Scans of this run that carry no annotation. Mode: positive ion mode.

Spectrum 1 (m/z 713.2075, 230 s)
mz,intensity
106.065,4
167.028,3
184.053,4
185.037,100
186.040,12
187.036,5
219.026,9
272.084,12
286.117,4
306.071,5
318.090,77
319.092,13
320.094,6
352.077,26
353.073,4
354.075,3
681.178,19
682.182,8

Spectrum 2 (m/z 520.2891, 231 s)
mz,intensity
106.063,20
169.103,10
183.018,12
184.057,11
185.040,23
201.034,63
205.058,8
216.079,10
217.010,9
275.099,7
277.108,9
302.101,7
318.099,8
442.088,12
500.227,10
502.276,8
518.277,13
520.286,100

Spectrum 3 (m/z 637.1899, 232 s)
mz,intensity
106.061,4
167.029,12
184.056,6
185.037,100
186.040,13
186.065,5
187.053,16
272.081,31
273.083,5
274.101,13
318.089,86
319.095,13
320.102,20
321.095,4
353.073,28
458.127,6
504.139,5
637.184,6

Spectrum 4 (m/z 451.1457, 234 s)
mz,intensity
121.064,10
149.061,8
164.071,5
167.027,16
184.054,54
185.037,100
186.040,10
187.034,4
199.053,4
201.034,4
217.010,45
240.106,3
259.018,5
272.085,30
273.086,9
332.104,53
333.104,7
334.110,4

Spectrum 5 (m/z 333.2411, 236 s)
mz,intensity
121.100,9
145.100,17
147.115,8
157.098,8
159.105,8
161.126,10
173.120,8
185.039,9
189.126,14
247.009,9
267.001,28
268.965,29
269.223,8
285.010,100
302.967,11
303.019,34
331.214,15
333.237,63

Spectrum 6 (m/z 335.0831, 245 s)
mz,intensity
106.063,100
107.049,25
135.044,52
153.063,37
167.028,8
184.057,8
185.035,98
186.044,11
187.048,30
198.998,11
217.011,92
218.018,11
219.008,17
240.114,10
272.091,14
274.097,8
286.117,12
303.090,8

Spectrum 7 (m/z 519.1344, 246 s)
mz,intensity
106.065,3
121.065,7
149.059,7
153.067,4
167.027,5
184.050,5
185.037,100
186.038,8
187.034,4
217.008,26
218.012,4
219.010,4
272.089,10
332.104,25
333.108,7
336.042,3
364.078,5
500.263,2

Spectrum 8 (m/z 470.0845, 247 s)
mz,intensity
106.064,10
121.063,9
152.083,4
153.064,12
183.022,7
185.037,100
186.041,10
191.143,8
201.033,9
208.169,6
217.009,39
218.010,5
240.113,6
273.108,8
286.117,10
294.205,8
318.087,9
350.059,5

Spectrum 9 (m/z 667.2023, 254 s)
mz,intensity
183.025,33
184.056,28
185.038,100
186.032,13
201.035,23
217.015,27
270.071,13
271.076,13
272.085,39
286.112,16
318.092,81
330.087,24
332.090,32
334.077,17
348.100,25
350.065,19
384.115,14
385.051,18

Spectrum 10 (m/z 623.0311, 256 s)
mz,intensity
125.990,4
269.937,4
289.943,7
291.942,4
331.954,13
351.959,8
393.971,19
413.977,15
415.973,14
455.988,21
457.982,6
475.995,22
477.989,39
478.984,5
540.006,99
541.011,12
558.018,37
623.030,100

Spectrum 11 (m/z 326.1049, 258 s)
mz,intensity
104.048,5
106.064,30
107.048,4
121.063,19
135.043,7
149.059,15
153.065,4
164.068,11
167.026,15
184.053,9
185.037,100
186.040,12
187.051,15
219.025,9
269.099,3
272.084,12
309.081,5
318.091,5

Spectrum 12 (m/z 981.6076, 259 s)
mz,intensity
208.067,5
319.246,5
337.251,22
338.259,5
446.288,12
447.292,4
462.266,100
463.268,32
464.282,11
465.272,4
465.300,6
480.276,35
481.278,13
498.287,16
516.263,12
516.298,11
517.269,5
538.287,4

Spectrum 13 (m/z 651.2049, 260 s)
mz,intensity
149.058,14
167.023,13
185.036,100
186.044,10
187.052,15
272.083,50
274.081,7
274.106,14
318.089,39
319.096,7
320.103,10
332.102,72
333.105,17
334.072,10
334.119,19
335.076,7
335.116,8
353.072,15

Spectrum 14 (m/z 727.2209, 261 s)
mz,intensity
149.057,4
167.029,5
184.054,6
185.037,100
186.039,10
187.034,4
219.027,10
272.085,18
332.105,67
333.110,14
334.109,6
337.254,4
366.093,28
367.097,6
530.113,5
695.196,16
696.198,8
697.189,4

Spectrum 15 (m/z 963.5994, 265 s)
mz,intensity
126.022,19
158.076,23
335.238,19
337.249,40
353.237,16
355.261,20
410.267,22
412.282,66
413.290,18
428.278,33
430.295,100
431.299,24
446.285,47
448.297,17
462.252,16
464.303,42
480.275,91
481.284,30

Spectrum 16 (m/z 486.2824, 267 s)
mz,intensity
135.113,2
159.114,3
161.126,2
173.133,3
185.038,5
186.041,3
187.028,3
199.146,3
215.182,3
216.175,2
227.179,2
353.254,2
411.254,3
412.265,3
468.265,18
469.273,7
484.241,2
486.281,100

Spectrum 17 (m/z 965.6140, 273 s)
mz,intensity
319.239,3
337.251,18
338.254,5
412.283,100
413.286,29
414.289,5
430.293,75
431.297,21
432.301,3
448.304,27
449.307,7
464.281,22
465.285,7
466.313,33
467.317,9
482.292,3

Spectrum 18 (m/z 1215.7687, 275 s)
mz,intensity
412.286,14
430.292,27
431.302,8
448.303,27
449.305,5
464.283,34
465.287,8
466.315,100
467.315,27
468.318,6
482.291,25
483.299,10
500.304,16
522.284,5
965.617,21
966.630,15
999.608,14
1000.602,6

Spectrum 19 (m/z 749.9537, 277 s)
mz,intensity
201.162,3
339.266,3
464.280,100
465.286,30
466.282,9
482.291,12
483.297,3
500.305,3

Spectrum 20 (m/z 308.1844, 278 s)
mz,intensity
100.036,16
103.049,6
105.071,6
117.062,5
121.023,6
121.065,100
122.064,8
135.078,45
136.075,3
143.164,3
149.094,11
150.097,5
191.144,4
192.154,3
217.082,4
217.994,4
221.035,3
290.168,4

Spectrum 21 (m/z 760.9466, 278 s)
mz,intensity
148.002,3
201.162,3
294.209,4
339.265,3
464.149,3
464.281,100
465.208,4
465.285,28
466.285,8
482.291,13
483.288,5
486.262,22
487.268,8
504.275,26
505.276,11
522.286,54
523.288,16
524.279,4

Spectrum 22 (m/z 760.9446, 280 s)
mz,intensity
148.002,3
294.205,3
464.281,100
465.285,28
466.285,10
467.284,3
482.291,14
483.294,3
486.262,24
487.267,5
488.278,3
500.309,3
504.273,25
505.276,7
506.275,3
522.285,69
523.287,19
524.288,5

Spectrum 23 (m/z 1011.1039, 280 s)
mz,intensity
464.281,100
465.281,30
466.284,11
482.086,6
482.293,45
483.287,11
484.289,4
486.264,4
500.301,17
501.304,6
504.268,7
505.275,3
522.284,98
523.285,25
524.289,11
999.605,9
1000.609,5
1001.619,3

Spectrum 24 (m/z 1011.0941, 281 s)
mz,intensity
430.296,4
448.302,3
464.280,100
465.286,34
466.293,8
482.086,7
482.292,45
483.294,11
484.290,4
486.264,5
500.299,25
504.277,13
505.278,4
522.285,93
523.292,26
524.288,10
999.611,6
1000.603,7

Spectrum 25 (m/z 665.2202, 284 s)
mz,intensity
121.064,8
149.058,19
164.067,7
167.029,7
185.037,76
187.053,27
188.051,7
272.082,41
273.088,7
274.096,12
314.094,12
332.105,100
333.094,21
334.083,11
334.119,19
335.109,11
500.137,6
665.220,11

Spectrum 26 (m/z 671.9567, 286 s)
mz,intensity
319.240,5
337.251,24
338.255,6
355.261,23
356.265,6
412.282,18
413.286,6
430.293,100
431.297,29
432.301,6
448.304,44
449.307,12
450.311,2

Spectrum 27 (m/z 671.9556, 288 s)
mz,intensity
199.122,7
225.144,7
274.279,7
286.123,6
318.086,14
319.243,8
335.232,8
337.248,25
338.247,7
355.255,37
356.264,8
412.289,32
413.283,9
430.294,100
431.293,35
432.297,10
448.297,36
449.313,8

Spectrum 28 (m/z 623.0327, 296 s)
mz,intensity
287.948,5
289.934,6
290.934,5
311.948,5
331.956,14
351.959,7
393.969,20
413.980,15
415.976,14
455.982,17
457.983,7
475.994,18
477.988,41
540.005,100
541.007,12
558.016,35
559.018,7
623.034,94

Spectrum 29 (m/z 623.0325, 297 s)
mz,intensity
289.945,7
329.954,5
331.950,11
333.949,5
351.960,8
353.953,6
373.964,5
393.969,23
413.979,12
415.966,12
455.987,16
457.979,6
475.993,19
477.989,32
540.004,100
541.011,10
558.015,28
623.031,85

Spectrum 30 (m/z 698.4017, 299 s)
mz,intensity
149.132,7
158.082,9
161.132,5
175.150,6
185.037,8
189.065,7
189.162,5
201.162,14
215.178,10
217.010,6
238.143,7
321.253,10
332.107,6
339.270,29
340.268,8
414.297,100
415.299,29
432.313,10

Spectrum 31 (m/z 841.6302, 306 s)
mz,intensity
158.080,3
201.163,3
321.257,3
339.267,9
340.270,3
356.293,6
412.282,9
413.286,3
414.298,100
415.301,29
416.305,4
430.294,8
431.297,3
432.308,27
433.312,8
450.319,4

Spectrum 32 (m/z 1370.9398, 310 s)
mz,intensity
414.300,10
415.301,3
432.310,15
433.311,5
450.320,13
451.326,5
470.287,3
472.302,100
473.306,29
474.309,4
899.639,4
900.642,3
921.620,11
922.624,6
923.628,2
937.587,3
938.593,2

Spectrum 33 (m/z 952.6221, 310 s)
mz,intensity
158.081,2
321.258,2
339.266,10
340.272,3
369.314,2
414.154,2
414.298,100
415.301,31
416.304,3
432.309,37
433.314,10
450.322,6
464.281,27
465.283,7
466.280,2
467.280,3
472.299,5
482.294,2

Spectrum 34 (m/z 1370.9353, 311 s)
mz,intensity
414.299,8
415.301,2
432.309,14
433.312,5
450.320,13
451.325,5
470.288,3
472.302,100
473.306,29
474.307,4
899.638,3
900.638,3
921.624,10
922.625,6
937.584,3

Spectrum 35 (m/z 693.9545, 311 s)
mz,intensity
158.079,5
175.149,4
201.163,5
227.114,5
238.138,4
321.252,5
339.268,14
340.269,4
414.298,100
415.301,28
432.307,14
472.302,26
473.309,5
488.271,20
489.271,6
506.278,31
507.284,8
524.291,14

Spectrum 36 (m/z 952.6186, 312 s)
mz,intensity
201.166,3
321.259,2
339.264,7
414.299,100
415.301,28
416.302,4
432.308,32
433.312,9
434.317,2
450.322,5
464.279,24
465.286,10
466.284,4
467.280,4
472.303,11
473.302,4
482.296,2
604.250,3

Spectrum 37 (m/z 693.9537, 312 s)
mz,intensity
158.081,4
175.146,4
227.113,5
321.256,6
339.267,15
340.272,5
414.299,100
415.303,24
416.304,5
432.311,11
472.300,32
473.304,9
488.270,21
489.273,9
506.281,36
507.285,10
524.288,12
525.297,5

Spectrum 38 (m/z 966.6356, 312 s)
mz,intensity
158.076,2
201.160,2
321.254,3
339.266,9
369.316,3
383.328,7
387.324,2
401.341,14
402.342,6
414.298,100
415.301,29
416.307,6
432.309,39
433.313,12
450.320,8
451.328,3
472.309,3
481.293,3

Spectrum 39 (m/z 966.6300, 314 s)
mz,intensity
201.165,3
321.261,2
339.267,7
383.329,6
399.318,3
401.342,13
402.337,4
414.298,100
415.300,30
416.306,4
432.311,36
433.313,9
450.322,6
451.326,3
462.271,2
464.283,4
472.305,5
481.295,3

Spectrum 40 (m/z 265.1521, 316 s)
mz,intensity
105.065,13
107.080,14
109.103,16
113.984,18
131.998,12
133.091,13
147.114,14
149.131,19
150.007,31
161.135,20
163.145,10
168.017,100
175.149,23
189.166,14
203.172,11
217.124,22
236.131,11
254.192,10

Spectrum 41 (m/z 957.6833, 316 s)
mz,intensity
339.266,6
379.299,6
414.298,67
415.302,24
432.311,19
433.316,11
452.278,9
454.329,62
455.332,22
472.339,100
473.260,7
473.345,37
490.356,64
491.360,22
504.242,7
508.303,7
508.355,12
510.324,8

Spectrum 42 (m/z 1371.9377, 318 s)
mz,intensity
414.297,10
415.299,3
432.310,12
433.312,6
450.322,10
451.326,3
468.291,3
470.284,2
472.301,100
473.306,26
474.310,6
921.618,7
922.624,4

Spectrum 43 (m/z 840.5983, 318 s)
mz,intensity
158.080,5
175.150,4
201.163,4
252.163,2
321.253,6
339.269,13
340.257,3
391.242,3
393.176,2
412.285,2
414.174,3
414.299,100
415.301,25
416.296,4
432.238,3
432.308,22
433.301,5
472.292,2

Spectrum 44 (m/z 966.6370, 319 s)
mz,intensity
339.267,7
383.331,4
401.338,8
414.298,100
415.302,28
416.302,3
432.308,37
433.311,9
434.316,2
450.318,6
472.306,3
481.300,4

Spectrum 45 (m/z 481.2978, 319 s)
mz,intensity
107.083,37
121.099,33
133.099,37
147.115,51
159.116,61
161.130,35
173.131,35
189.163,36
201.162,62
213.159,47
215.181,65
227.182,33
255.207,36
257.223,37
271.202,34
365.319,92
383.330,100
384.332,38

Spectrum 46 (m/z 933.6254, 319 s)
mz,intensity
158.081,2
175.149,3
189.164,3
201.162,3
321.255,3
339.269,9
414.298,100
415.299,32
416.303,6
430.293,2
432.310,34
433.314,10
450.318,6
466.296,23
467.268,4
467.302,7
472.307,7
484.303,3

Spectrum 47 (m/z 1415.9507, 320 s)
mz,intensity
414.298,51
415.302,20
428.284,4
429.278,4
432.310,100
433.314,31
434.317,4
450.320,86
451.322,23
452.326,7
472.301,18
473.302,7
481.297,8
517.312,4
899.636,13
900.640,7
966.630,8
967.638,4

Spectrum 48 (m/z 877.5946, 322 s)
mz,intensity
292.190,3
335.235,4
339.269,2
353.247,10
354.247,2
410.269,5
414.299,25
415.300,6
428.277,100
429.283,30
430.283,5
432.311,4
450.261,3

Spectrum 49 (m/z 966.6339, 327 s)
mz,intensity
158.081,2
321.255,2
339.264,6
383.329,7
401.340,2
414.298,100
415.302,29
416.303,5
432.308,36
433.314,10
450.317,7
451.319,2
481.298,6

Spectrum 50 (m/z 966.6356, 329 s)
mz,intensity
158.080,2
201.162,2
321.259,2
339.269,7
365.318,2
383.329,6
384.337,2
401.338,3
414.299,100
415.303,27
416.305,4
432.309,33
433.315,12
450.317,7
472.298,2
481.301,4
516.306,3
518.320,2

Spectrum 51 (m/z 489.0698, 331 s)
mz,intensity
109.091,11
147.112,11
171.118,10
184.072,68
211.147,11
213.151,10
227.048,10
321.216,10
339.270,14
346.971,17
414.299,18
417.032,14
454.327,10
470.250,13
486.226,15
486.317,100
487.321,42
489.069,83

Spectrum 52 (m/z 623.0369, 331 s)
mz,intensity
287.947,8
289.945,9
290.930,7
331.952,12
351.956,6
373.962,6
393.972,24
397.307,9
413.978,16
415.973,13
455.986,18
457.986,8
475.996,26
477.991,39
540.006,90
541.005,10
558.016,39
623.032,100

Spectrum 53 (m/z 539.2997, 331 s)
mz,intensity
104.106,8
124.999,7
184.072,100
185.131,2
201.168,3
258.112,3
321.258,3
339.269,6
368.296,3
414.301,10
415.310,3
441.329,61
442.331,14
443.347,3
459.339,12
460.338,5
481.242,5
524.288,3

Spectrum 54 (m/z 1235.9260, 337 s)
mz,intensity
157.086,6
357.275,21
358.282,8
375.289,3
397.306,9
398.303,3
414.299,6
415.318,100
416.322,29
417.325,5
432.310,9
433.328,12
434.330,3
450.322,6
451.338,25
452.336,7

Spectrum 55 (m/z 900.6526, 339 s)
mz,intensity
201.161,3
215.177,2
252.159,2
321.257,3
339.265,8
397.308,4
414.298,100
415.304,38
416.312,7
432.309,25
433.315,8
450.317,4

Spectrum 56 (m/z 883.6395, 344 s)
mz,intensity
158.080,2
201.163,3
215.178,2
238.146,2
321.257,3
323.275,3
339.265,9
340.272,3
341.282,4
414.298,100
415.301,29
416.311,27
417.317,6
432.309,23
433.311,6
434.321,2
450.320,2

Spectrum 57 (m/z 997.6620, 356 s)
mz,intensity
104.106,9
184.073,24
367.333,6
385.344,3
478.327,5
496.337,100
497.341,29
498.342,6

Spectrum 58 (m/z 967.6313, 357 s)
mz,intensity
104.105,28
184.072,93
339.270,4
367.332,10
414.300,45
415.304,15
432.305,29
433.316,11
450.305,11
459.246,29
460.255,8
472.304,31
496.336,12
518.321,100
519.321,28
520.333,10
522.286,6
522.351,31

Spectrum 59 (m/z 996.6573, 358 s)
mz,intensity
104.106,10
184.071,25
185.074,2
367.333,20
385.344,11
465.298,4
478.325,5
496.337,100
497.342,28
498.342,5
544.338,3
545.287,3

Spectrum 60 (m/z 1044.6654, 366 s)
mz,intensity
104.106,17
184.073,28
415.303,2
485.179,2
485.262,21
486.260,4
504.343,4
505.298,2
522.354,74
523.360,18
524.352,4
544.335,100
545.294,25
545.340,36
546.352,18
547.290,2
547.349,4
1044.673,4

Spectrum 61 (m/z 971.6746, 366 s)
mz,intensity
104.105,17
184.072,36
339.298,3
414.297,8
415.301,4
432.302,3
433.298,3
466.328,8
467.326,4
468.305,3
472.302,47
473.302,12
504.337,7
518.329,3
522.355,100
523.360,31
524.358,8
544.331,3

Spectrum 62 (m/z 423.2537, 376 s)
mz,intensity
105.069,23
107.085,16
117.067,21
119.085,22
129.070,25
131.083,22
141.035,88
143.083,14
145.101,40
155.053,80
157.104,14
169.104,16
183.046,100
184.046,17
187.114,15
189.166,14
201.126,13
303.234,18

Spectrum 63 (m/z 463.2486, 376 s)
mz,intensity
121.097,18
133.096,11
149.134,24
159.112,17
161.132,13
163.147,13
175.148,12
177.125,13
187.150,26
189.161,17
201.162,21
203.182,20
215.178,21
255.212,13
283.231,15
292.301,24
344.978,16
463.252,100

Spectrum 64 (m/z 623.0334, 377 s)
mz,intensity
184.075,7
289.944,9
318.090,8
331.954,10
351.961,12
353.951,6
393.970,20
413.975,18
415.971,16
455.989,21
457.987,8
475.998,22
477.988,39
478.977,6
540.006,92
541.013,11
558.020,26
623.030,100

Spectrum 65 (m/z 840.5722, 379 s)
mz,intensity
104.110,3
146.981,39
164.994,3
184.074,3
341.302,19
342.308,4
414.293,2
485.261,2
487.179,6
487.278,83
488.283,18
489.286,2
544.344,3
546.353,100
547.353,24
548.361,4

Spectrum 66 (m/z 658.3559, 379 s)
mz,intensity
127.060,7
140.066,5
184.059,11
202.070,100
203.071,11
220.080,81
221.084,6
238.088,6
294.074,7
318.094,5
332.103,10
341.203,5
341.303,94
342.307,20
349.231,5
483.384,9
485.349,7
542.323,7

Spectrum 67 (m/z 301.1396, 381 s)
mz,intensity
125.000,12
133.104,12
136.929,19
172.953,23
184.074,33
190.962,100
192.958,10
210.968,19
216.978,11
228.972,52
230.996,9
240.097,13
246.986,14
266.997,19
283.030,48
284.025,19
299.057,76
301.138,10

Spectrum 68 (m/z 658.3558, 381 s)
mz,intensity
166.087,11
184.065,16
200.137,30
202.071,100
211.206,17
220.043,12
220.079,81
221.085,13
240.231,12
268.226,88
269.231,12
332.111,20
341.302,64
342.309,17
382.256,24
467.349,19
483.369,14
485.361,42

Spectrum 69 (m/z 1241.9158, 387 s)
mz,intensity
365.320,2
383.329,6
429.295,100
430.299,28
431.303,4
447.306,17
448.309,4
546.350,3

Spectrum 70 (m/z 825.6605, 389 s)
mz,intensity
149.131,9
175.151,8
201.163,8
215.175,9
241.195,8
253.191,8
254.204,7
255.211,34
271.212,7
273.221,8
283.242,11
339.260,7
365.316,100
366.320,22
371.292,60
372.299,16
383.329,81
384.335,24

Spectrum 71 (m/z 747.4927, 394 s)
mz,intensity
104.107,5
184.070,8
276.195,4
298.129,4
298.177,19
299.194,5
307.221,6
325.229,6
339.264,4
341.202,6
343.218,8
345.231,4
347.217,9
414.299,5
472.303,12
473.300,6
546.346,4
747.491,100

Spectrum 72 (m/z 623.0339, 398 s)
mz,intensity
287.950,7
289.947,7
329.963,6
331.951,11
351.952,7
353.959,5
393.968,26
413.974,13
415.974,17
455.985,16
457.980,7
475.990,17
477.983,27
540.005,100
541.010,12
558.019,31
621.077,5
623.032,85

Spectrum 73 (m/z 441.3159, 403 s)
mz,intensity
147.115,12
149.133,14
158.079,23
161.131,18
175.148,23
177.125,12
201.163,43
212.128,10
213.164,13
215.177,29
229.159,15
252.159,12
321.256,33
322.256,11
339.268,64
340.267,14
414.298,100
415.302,25

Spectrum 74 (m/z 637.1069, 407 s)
mz,intensity
149.048,2
163.145,3
165.091,10
167.058,4
179.107,2
184.075,4
185.025,2
216.180,3
223.065,3
309.193,3
332.099,7
333.104,3
334.101,3
339.268,3
414.301,2
465.363,4
534.954,2
637.107,100

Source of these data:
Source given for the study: animalia
Mass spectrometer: maXis
Preparation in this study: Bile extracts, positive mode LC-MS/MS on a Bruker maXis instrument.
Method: positive mode LC-MS/MS, maXis
Material: bile
Dataset: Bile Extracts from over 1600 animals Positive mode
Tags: Bile Acids, Animals, Bile Salts
